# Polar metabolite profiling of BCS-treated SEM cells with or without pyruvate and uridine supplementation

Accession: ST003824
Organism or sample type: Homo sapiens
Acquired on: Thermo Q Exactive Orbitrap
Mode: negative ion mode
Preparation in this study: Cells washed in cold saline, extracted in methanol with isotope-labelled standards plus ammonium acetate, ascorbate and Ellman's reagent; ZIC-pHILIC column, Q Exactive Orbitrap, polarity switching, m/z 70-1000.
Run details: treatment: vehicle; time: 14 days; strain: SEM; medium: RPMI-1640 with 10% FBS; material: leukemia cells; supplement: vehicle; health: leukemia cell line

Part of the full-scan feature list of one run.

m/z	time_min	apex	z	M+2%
317.935	12.36	7.1e4	-	-
297.244	12.36	6.8e4	-	-
336.327	12.36	6.8e4	-	-
481.977	12.38	7.0e5	-	-
247.009	12.38	2.5e5	-	-
418.963	12.39	9.4e5	1	9
197.972	12.39	4.3e5	-	-
107.991	12.39	3.7e5	-	-
251.470	12.39	2.2e5	-	-
143.071	12.39	2.0e5	-	-
201.981	12.39	1.8e5	-	-
109.999	12.39	1.3e5	-	-
382.052	12.39	1.3e5	-	-
434.936	12.39	9.0e4	-	-
539.854	12.39	7.7e4	-	-
268.991	12.39	7.6e4	-	-
393.049	12.39	7.0e4	-	-
617.946	12.39	6.7e4	1	-
197.999	12.42	1.0e6	-	-
219.968	12.42	6.3e5	-	-
154.002	12.42	4.0e5	-	-
153.947	12.42	2.4e5	-	-
154.005	12.42	1.9e5	-	-
185.082	12.42	1.6e5	-	-
503.946	12.42	1.5e5	-	-
235.942	12.42	1.1e5	-	-
380.052	12.42	1.1e5	-	-
402.012	12.42	8.7e4	-	-
227.129	12.42	8.5e4	-	-
298.047	12.42	7.3e4	-	-
433.027	12.42	6.6e4	-	-
427.053	12.42	6.2e4	-	-
409.043	12.44	5.4e5	1	3
381.048	12.44	5.0e5	-	-
197.955	12.44	3.0e5	-	-
109.007	12.44	1.9e5	-	-
408.046	12.44	1.7e5	-	-
113.024	12.44	1.5e5	-	-
396.001	12.44	1.1e5	-	-
259.961	12.44	1.0e5	-	-
359.025	12.44	9.4e4	-	-
234.158	12.44	8.9e4	-	-
198.022	12.44	8.9e4	-	-
253.944	12.44	8.5e4	-	-
426.937	12.44	7.6e4	-	-
566.081	12.44	6.8e4	-	-
226.018	12.47	7.6e5	1	-
151.040	12.47	3.0e5	-	-
167.989	12.47	2.6e5	-	-
139.023	12.47	1.6e5	-	-
187.098	12.47	1.5e5	-	-
239.060	12.47	1.5e5	-	-
177.029	12.47	1.4e5	-	-
460.900	12.47	1.3e5	-	-
236.997	12.47	1.3e5	-	-
169.087	12.47	1.3e5	-	-
500.972	12.47	1.2e5	-	-
113.061	12.47	1.1e5	-	-
366.969	12.47	8.1e4	-	-
290.967	12.47	6.9e4	-	-
364.991	12.49	2.8e5	1	-
212.002	12.49	6.6e5	-	-
80.965	12.49	6.0e5	-	-
174.012	12.49	2.1e5	-	-
83.014	12.49	2.0e5	-	-
349.041	12.49	1.4e5	1	-
257.981	12.49	9.7e4	-	-
183.103	12.49	7.9e4	-	-
96.960	12.49	7.2e4	-	-
198.064	12.52	3.8e5	-	-
153.991	12.52	2.5e5	-	-
157.051	12.52	9.5e4	-	-
137.024	12.52	9.4e4	-	-
288.917	12.52	8.5e4	-	-
459.905	12.52	7.2e4	-	-
111.020	12.52	6.8e4	-	-
103.040	12.52	6.4e4	-	-
74.025	12.52	5.9e4	-	-
354.960	12.54	8.3e4	-	-
85.029	12.54	4.9e5	-	-
304.079	12.54	4.2e5	-	-
319.031	12.54	3.1e5	-	-
235.170	12.54	1.3e5	-	-
286.068	12.54	1.3e5	-	-
158.127	12.54	1.2e5	-	-
118.041	12.54	8.4e4	-	-
112.012	12.54	7.1e4	-	-
276.983	12.54	7.0e4	-	-
141.092	12.54	6.7e4	-	-
351.057	12.57	1.4e5	1	-
133.014	12.57	7.9e4	-	-
251.961	12.57	6.6e4	-	-
124.023	12.57	6.0e4	-	-
461.057	12.59	7.2e4	-	-
339.057	12.59	1.2e5	1	-
131.071	12.59	7.3e4	-	-
233.030	12.59	7.1e4	-	-
178.992	12.59	6.2e4	-	-
388.945	12.61	1.1e5	-	-
115.076	12.62	7.3e5	-	-
